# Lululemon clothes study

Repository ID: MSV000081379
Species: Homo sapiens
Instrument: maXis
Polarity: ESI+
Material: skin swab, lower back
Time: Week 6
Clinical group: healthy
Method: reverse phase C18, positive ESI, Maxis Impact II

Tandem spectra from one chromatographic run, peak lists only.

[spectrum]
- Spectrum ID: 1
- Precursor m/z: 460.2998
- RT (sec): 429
M/Z	Relative
133.0885	0.177
147.1063	0.177
155.1802	0.167
166.0925	0.156
208.8857	0.161
261.1252	0.151
277.7853	0.161
289.2528	0.161
351.2104	0.208
383.2834	0.177
437.2288	0.177
457.1854	0.182
457.3004	0.219
460.2994	1.000

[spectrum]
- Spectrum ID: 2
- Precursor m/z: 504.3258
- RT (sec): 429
M/Z	Relative
144.1074	0.222
173.1206	0.248
178.1137	0.282
197.9402	0.239
213.1730	0.248
225.0638	0.205
335.2690	0.265
367.2587	0.291
435.2821	0.273
493.8348	0.197
501.3785	0.214
502.3409	0.239
502.3770	0.444
504.3253	1.000

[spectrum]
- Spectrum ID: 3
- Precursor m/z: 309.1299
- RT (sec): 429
M/Z	Relative
161.0572	0.112
162.9023	0.138
172.1185	0.191
179.0664	0.204
223.0933	0.151
262.2076	0.105
269.2846	0.184
276.8733	0.197
285.0279	0.125
286.9306	0.118
290.9114	0.112
291.8837	0.118
307.2589	0.164
309.1322	1.000

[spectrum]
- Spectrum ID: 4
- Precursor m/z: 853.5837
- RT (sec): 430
M/Z	Relative
290.1914	0.039
469.3795	0.026
516.7393	0.027
641.1030	0.029
672.0240	0.028
689.6652	0.028
809.0174	0.029
832.5344	0.029
849.5195	0.028
849.6265	0.093
850.6298	0.046
851.3024	0.026
851.6667	0.027
853.5853	1.000

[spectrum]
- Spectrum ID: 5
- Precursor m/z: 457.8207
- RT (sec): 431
M/Z	Relative
133.0862	0.675
134.0915	0.675
136.1029	0.675
145.0795	1.000
175.0965	0.814
188.0939	0.814
201.1611	0.675
255.1608	0.721
257.2008	0.837
274.9412	0.675
285.2259	0.814
381.2794	0.837
421.3391	0.698
449.3117	0.698

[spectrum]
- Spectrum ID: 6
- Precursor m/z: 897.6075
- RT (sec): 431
M/Z	Relative
175.0938	0.113
177.0943	0.078
275.1327	0.068
293.0651	0.071
379.7432	0.081
397.2130	0.068
649.4195	0.081
680.4083	0.078
831.3627	0.071
848.1038	0.071
851.9592	0.071
893.5918	0.068
894.6661	0.087
897.6152	1.000

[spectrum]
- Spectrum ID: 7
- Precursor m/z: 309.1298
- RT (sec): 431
M/Z	Relative
175.1307	0.125
224.1711	0.093
252.0244	0.083
263.2337	0.139
272.8713	0.093
275.2814	0.093
286.8696	0.111
309.1306	1.000

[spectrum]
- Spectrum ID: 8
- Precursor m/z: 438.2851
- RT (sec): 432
M/Z	Relative
97.1050	0.258
175.1412	0.188
177.1078	0.219
183.1181	0.203
184.8875	0.227
184.9687	0.172
239.1456	0.250
282.2369	0.195
316.1783	0.188
327.1934	0.242
329.1812	0.281
408.2911	0.164
435.7843	0.250
438.2882	1.000

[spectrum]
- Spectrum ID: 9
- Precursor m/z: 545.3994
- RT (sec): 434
M/Z	Relative
177.0837	0.100
235.1283	0.091
275.1327	0.104
306.1738	0.117
311.1841	0.135
312.1852	0.100
323.0820	0.109
329.1910	0.143
330.1994	0.091
389.8648	0.096
508.2905	0.139
536.9053	0.113
543.3711	0.096
545.4021	1.000

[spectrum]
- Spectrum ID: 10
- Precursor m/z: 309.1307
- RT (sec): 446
M/Z	Relative
97.0659	0.166
111.1179	0.171
145.0244	0.160
149.1294	0.200
167.1386	0.131
185.1505	0.137
197.1033	0.091
245.2201	0.126
263.2357	0.143
288.9005	0.131
296.9270	0.263
302.1971	0.126
309.1321	1.000

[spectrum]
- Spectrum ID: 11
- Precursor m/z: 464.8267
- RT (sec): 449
M/Z	Relative
89.0594	0.667
90.0650	0.881
99.1192	0.667
133.0882	0.690
175.9622	0.619
177.1097	0.857
183.0808	0.976
207.0851	0.762
299.0312	0.738
351.2181	1.000
365.1553	0.786
447.8868	0.643
456.2834	0.881
463.3208	0.714

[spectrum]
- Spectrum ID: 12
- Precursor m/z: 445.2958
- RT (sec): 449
M/Z	Relative
89.0555	0.141
107.0642	0.123
145.0677	0.110
163.0092	0.110
166.0926	0.128
175.0968	0.154
178.1164	0.119
369.9123	0.115
373.2329	0.097
377.2062	0.097
427.3210	0.110
442.7639	0.110
443.2982	0.216
445.2955	1.000

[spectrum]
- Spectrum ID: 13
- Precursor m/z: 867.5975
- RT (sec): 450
M/Z	Relative
89.0625	0.041
324.7855	0.028
356.7865	0.035
358.7528	0.032
418.7446	0.031
471.3635	0.027
577.9759	0.032
666.6370	0.036
669.2619	0.029
717.8939	0.055
795.5275	0.029
810.1816	0.027
864.6652	0.029
867.6025	1.000

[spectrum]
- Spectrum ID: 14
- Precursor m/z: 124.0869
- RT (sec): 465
M/Z	Relative
123.0925	0.883
124.0372	0.189
124.0868	1.000

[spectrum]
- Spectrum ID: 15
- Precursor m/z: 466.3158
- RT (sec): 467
M/Z	Relative
99.0755	0.136
115.1145	0.172
136.0729	0.101
173.1525	0.258
231.1816	0.116
239.1429	0.141
311.2232	0.111
371.2463	0.101
418.7006	0.177
428.3216	0.146
430.8065	0.111
431.2819	0.136
449.4516	0.106
466.3203	1.000

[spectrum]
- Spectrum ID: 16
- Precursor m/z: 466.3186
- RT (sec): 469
M/Z	Relative
115.1122	0.224
173.1597	0.184
183.1073	0.204
194.0951	0.151
233.1871	0.243
284.7753	0.204
286.0942	0.158
334.1536	0.171
383.3257	0.178
384.3362	0.158
449.3918	0.151
451.4078	0.158
463.3181	0.230
466.3182	1.000

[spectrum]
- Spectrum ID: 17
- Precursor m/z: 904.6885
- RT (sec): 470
M/Z	Relative
117.0841	0.256
173.1510	0.384
289.2422	0.208
291.2167	0.144
423.3198	0.128
427.2171	0.192
657.0388	0.264
696.5490	0.152
761.4929	0.144
822.4517	0.176
834.9953	0.184
837.5927	0.136
882.4651	0.176
904.6851	1.000

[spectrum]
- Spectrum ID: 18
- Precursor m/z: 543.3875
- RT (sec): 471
M/Z	Relative
157.1164	0.125
454.7196	0.119
463.2868	0.148
469.3763	0.125
494.9601	0.085
498.5154	0.193
499.5920	0.125
504.7822	0.142
522.7015	0.148
525.4506	0.142
526.3502	0.085
541.2437	0.125
541.3734	0.091
543.3868	1.000

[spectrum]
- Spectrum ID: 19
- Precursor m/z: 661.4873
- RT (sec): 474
M/Z	Relative
117.0930	0.218
164.0457	0.124
175.1363	0.176
389.2524	0.104
415.1575	0.104
481.0060	0.124
544.7471	0.109
563.7911	0.161
581.4418	0.114
613.6364	0.098
628.3555	0.109
659.0684	0.150
659.5081	0.098
661.4889	1.000

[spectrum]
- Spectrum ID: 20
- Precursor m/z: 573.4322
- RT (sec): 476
M/Z	Relative
81.0387	0.107
328.8201	0.082
453.3648	0.112
486.6821	0.086
507.8730	0.099
511.4021	0.086
522.8459	0.094
530.4094	0.129
537.9994	0.159
539.4786	0.112
553.4490	0.090
554.7429	0.116
570.4056	0.086
573.4316	1.000

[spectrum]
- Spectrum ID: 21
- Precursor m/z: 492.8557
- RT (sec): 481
M/Z	Relative
81.0281	0.853
99.0637	0.541
115.1117	0.688
117.0902	1.000
173.1260	0.574
173.1525	0.983
184.8906	0.492
214.1629	0.492
231.1939	0.459
243.1789	0.508
251.0426	0.492
272.2012	0.688
294.2362	0.459
428.3055	0.688

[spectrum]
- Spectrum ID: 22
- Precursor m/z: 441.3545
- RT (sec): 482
M/Z	Relative
259.9616	0.106
284.7994	0.165
324.8317	0.041
385.3019	0.076
387.7332	0.124
423.7346	0.047
424.4523	0.165
431.3193	0.135
439.0631	0.094
439.8438	0.129
441.3503	1.000

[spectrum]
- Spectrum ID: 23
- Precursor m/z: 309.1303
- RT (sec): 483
M/Z	Relative
191.0442	0.136
205.1947	0.124
214.8713	0.132
253.2271	0.096
262.8654	0.096
267.2945	0.104
270.2623	0.088
309.1313	1.000

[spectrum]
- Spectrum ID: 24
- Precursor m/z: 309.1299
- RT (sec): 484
M/Z	Relative
167.1051	0.098
235.0949	0.107
242.8495	0.116
309.1292	1.000

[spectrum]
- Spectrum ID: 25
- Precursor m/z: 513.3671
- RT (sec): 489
M/Z	Relative
81.0308	0.256
101.0936	0.226
115.0737	0.244
115.1123	0.695
117.0901	0.610
173.1536	1.000
174.1575	0.262
175.1357	0.427
214.1567	0.335
231.2012	0.274
233.1686	0.305
251.1828	0.274
371.2378	0.329
513.3691	0.792

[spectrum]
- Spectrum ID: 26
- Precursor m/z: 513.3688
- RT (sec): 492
M/Z	Relative
81.0310	0.485
115.0739	0.338
115.1115	0.431
117.0910	0.592
173.1531	0.746
174.1543	0.331
175.1353	0.900
175.1600	0.408
231.1913	1.000
233.1759	0.431
243.1819	0.438
291.2113	0.362
307.2500	0.392
513.3757	0.354

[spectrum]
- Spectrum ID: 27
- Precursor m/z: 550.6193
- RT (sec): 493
M/Z	Relative
101.0617	0.175
154.0238	0.153
190.8959	0.131
191.0225	0.182
216.1228	0.146
247.9221	0.219
298.3427	0.131
371.2310	0.153
384.7274	0.219
530.8460	0.139
536.9938	0.219
548.0753	0.139
548.6255	0.139
550.6243	1.000

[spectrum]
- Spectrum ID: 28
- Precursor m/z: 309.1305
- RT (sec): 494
M/Z	Relative
86.9364	0.214
159.1169	0.198
242.8402	0.237
307.2238	0.168
309.1289	1.000

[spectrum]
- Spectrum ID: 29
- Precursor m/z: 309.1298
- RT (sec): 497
M/Z	Relative
140.9002	0.151
173.1518	0.133
248.8790	0.066
251.1146	0.120
260.8384	0.139
260.8610	0.157
288.0175	0.139
307.1572	0.151
309.1303	1.000

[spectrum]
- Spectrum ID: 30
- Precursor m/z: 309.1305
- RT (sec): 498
M/Z	Relative
79.0627	0.037
89.0566	0.166
162.9022	0.129
172.0164	0.160
214.8743	0.123
252.8281	0.080
309.1315	1.000

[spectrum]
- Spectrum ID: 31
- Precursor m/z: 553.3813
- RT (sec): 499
M/Z	Relative
99.0437	0.081
101.0816	0.065
115.1150	0.069
117.0828	0.056
158.1162	0.056
163.1005	0.061
173.1527	0.107
185.1342	0.065
299.1444	0.063
550.6270	0.186
550.8990	0.146
551.4071	0.067
551.6289	0.213
553.3820	1.000

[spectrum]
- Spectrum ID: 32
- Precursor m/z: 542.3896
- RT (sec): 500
M/Z	Relative
81.0314	0.521
101.0984	0.284
115.1106	0.842
117.0915	0.511
173.1530	1.000
175.1300	0.505
176.1337	0.237
231.1984	0.311
233.1732	0.547
251.1874	0.216
371.2403	0.311
387.2753	0.237
430.2826	0.189
443.3000	0.184

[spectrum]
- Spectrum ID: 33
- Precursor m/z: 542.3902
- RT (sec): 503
M/Z	Relative
81.0314	0.159
115.0803	0.180
115.1118	0.817
117.0906	0.557
135.1018	0.194
173.1532	1.000
174.1562	0.194
175.1321	0.684
214.1569	0.174
231.1958	0.394
233.1752	0.209
371.2433	0.194
387.2702	0.174
429.2795	0.238

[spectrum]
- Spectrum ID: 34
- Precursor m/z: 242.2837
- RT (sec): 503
M/Z	Relative
240.9354	0.214
241.1046	0.239
242.2385	0.145
242.2838	1.000

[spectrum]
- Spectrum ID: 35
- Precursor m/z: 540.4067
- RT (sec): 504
M/Z	Relative
81.0306	0.441
101.0950	0.480
115.1125	0.551
117.0897	0.882
173.1544	1.000
173.1755	0.488
174.1557	0.465
175.1355	0.394
231.1986	0.599
233.1742	0.638
291.2202	0.433
347.2810	0.465
349.2571	0.354
485.3362	0.331

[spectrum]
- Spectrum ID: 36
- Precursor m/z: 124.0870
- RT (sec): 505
M/Z	Relative
123.0894	0.170
123.9570	0.104
124.0392	0.191
124.0869	1.000

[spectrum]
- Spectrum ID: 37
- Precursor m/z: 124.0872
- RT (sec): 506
M/Z	Relative
122.9351	0.075
123.0942	0.172
124.0084	0.070
124.0869	1.000

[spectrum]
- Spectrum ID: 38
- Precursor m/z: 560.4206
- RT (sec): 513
M/Z	Relative
83.0936	0.262
90.9745	0.238
115.1105	1.000
116.1081	0.294
117.0899	0.452
173.1528	0.341
175.1328	0.786
231.1969	0.238
233.1780	0.548
342.7603	0.262
344.7911	0.238
350.2671	0.238
543.3674	0.222
557.4374	0.421

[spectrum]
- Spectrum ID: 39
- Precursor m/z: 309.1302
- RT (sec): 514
M/Z	Relative
184.8635	0.194
249.1089	0.081
258.8582	0.118
309.1313	1.000

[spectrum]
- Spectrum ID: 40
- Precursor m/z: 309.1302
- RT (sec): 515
M/Z	Relative
107.9665	0.136
221.1344	0.070
243.0203	0.111
252.8473	0.078
262.8270	0.099
264.9006	0.074
290.7721	0.107
304.0765	0.099
309.1319	1.000

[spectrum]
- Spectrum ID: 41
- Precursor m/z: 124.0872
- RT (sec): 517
M/Z	Relative
107.0600	0.114
124.0868	1.000

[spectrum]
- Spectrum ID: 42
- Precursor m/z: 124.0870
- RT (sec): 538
M/Z	Relative
123.0769	0.052
123.0947	0.129
124.0351	0.048
124.0867	1.000
124.1325	0.059

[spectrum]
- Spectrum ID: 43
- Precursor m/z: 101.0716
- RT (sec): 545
M/Z	Relative
100.8336	0.214
101.0702	1.000
101.1357	0.333
101.2279	0.087

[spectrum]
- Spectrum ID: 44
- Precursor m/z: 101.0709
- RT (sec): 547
M/Z	Relative
101.0454	0.255
101.0708	1.000

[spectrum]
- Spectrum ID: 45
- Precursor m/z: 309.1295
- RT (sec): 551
M/Z	Relative
82.9484	0.087
101.0657	0.154
113.0598	0.116
162.9049	0.125
167.1104	0.071
177.0601	0.104
268.1943	0.058
291.2487	0.125
309.1307	1.000

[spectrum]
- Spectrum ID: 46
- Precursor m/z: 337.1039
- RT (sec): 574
M/Z	Relative
80.9472	0.174
151.1038	0.135
276.0913	0.124
301.0519	0.034
334.1863	0.073
335.2058	0.129
337.1040	1.000

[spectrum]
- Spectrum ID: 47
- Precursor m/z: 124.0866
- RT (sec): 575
M/Z	Relative
89.0416	0.134
124.0869	1.000

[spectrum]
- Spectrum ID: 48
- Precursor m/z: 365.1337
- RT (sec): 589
M/Z	Relative
82.9465	0.227
96.9188	0.099
158.9637	0.250
191.0553	0.182
196.8712	0.159
208.8855	0.197
227.9408	0.159
251.0043	0.167
296.8686	0.144
297.0869	0.189
309.1255	0.068
347.3357	0.265
363.2127	0.144
365.1364	1.000

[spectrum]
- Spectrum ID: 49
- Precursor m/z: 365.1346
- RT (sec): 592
M/Z	Relative
165.0903	0.126
189.9119	0.236
196.8656	0.165
226.9570	0.354
243.1071	0.150
309.1360	0.165
325.2261	0.118
349.2795	0.087
365.1343	1.000

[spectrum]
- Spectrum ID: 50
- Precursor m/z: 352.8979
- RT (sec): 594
M/Z	Relative
90.9781	0.622
132.9869	1.000
158.1737	0.162
158.9612	0.540
175.1360	0.540
202.8878	0.730
216.9196	0.757
239.1242	0.784
310.3837	0.460
335.1337	0.487
351.0048	0.540
351.1740	0.946
351.2101	0.865

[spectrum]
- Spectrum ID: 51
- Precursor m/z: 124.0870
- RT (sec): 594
M/Z	Relative
80.0361	0.074
124.0866	1.000

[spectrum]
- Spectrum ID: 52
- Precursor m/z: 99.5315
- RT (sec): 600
M/Z	Relative
78.9300	0.364
79.0210	0.545
79.9987	0.530
88.0225	0.621
92.9433	0.394
94.9449	0.515
97.0089	0.591
97.0286	1.000
98.0060	0.333

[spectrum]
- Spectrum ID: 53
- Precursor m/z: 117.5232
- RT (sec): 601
M/Z	Relative
99.5061	0.857
99.9496	0.914
100.0232	1.000
101.0536	0.343
106.5187	1.000
